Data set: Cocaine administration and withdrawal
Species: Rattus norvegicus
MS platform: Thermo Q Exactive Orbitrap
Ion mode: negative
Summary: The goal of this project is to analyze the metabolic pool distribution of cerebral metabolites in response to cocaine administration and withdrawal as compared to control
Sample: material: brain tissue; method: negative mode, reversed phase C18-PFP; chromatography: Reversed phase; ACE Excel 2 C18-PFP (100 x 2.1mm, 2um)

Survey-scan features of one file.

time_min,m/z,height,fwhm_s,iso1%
5.57,448.4,2.5e4,3,-
5.57,433.3,2.4e4,2,-
5.57,702.6,2.1e4,2,-
5.57,844.4,2.0e4,5,-
5.57,748.6,1.8e4,2,-
5.57,758.5,1.6e4,2,-
5.57,822.9,1.5e4,2,-
5.57,621.6,1.5e4,3,-
5.57,935.7,1.4e4,3,-
5.57,776.6,1.3e4,2,-
5.57,863.6,1.3e4,2,-
5.57,822.3,1.2e4,2,-
5.57,371.2,1.1e4,3,-
5.57,183.3,8.5e3,6,-
5.58,447.5,4.0e4,2,-
5.58,764.4,3.6e4,3,-
5.58,789.6,3.4e4,2,-
5.58,660.2,3.4e4,5,-
5.58,675.6,3.2e4,2,-
5.58,765.4,3.1e4,2,70
5.58,975.3,3.0e4,2,-
5.58,299.4,2.2e4,2,-
5.58,402.3,2.0e4,2,-
5.58,654.5,1.9e4,5,-
5.58,948.1,1.8e4,3,-
5.58,422.4,1.8e4,4,-
5.58,254.4,1.7e4,3,-
5.58,978.7,1.7e4,5,-
5.58,171.1,1.4e4,6,-
5.59,334.4,3.6e4,4,-
5.59,666.4,3.2e4,2,-
5.59,997.6,2.9e4,2,-
5.59,730.3,2.8e4,4,-
5.59,684.9,2.0e4,5,-
5.59,424.3,1.9e4,3,-
5.59,859.1,1.7e4,4,-
5.59,958.6,1.5e4,5,-
5.59,167.3,1.4e4,2,-
5.59,113.0,1.2e4,4,-
5.59,221.2,1.1e4,4,-
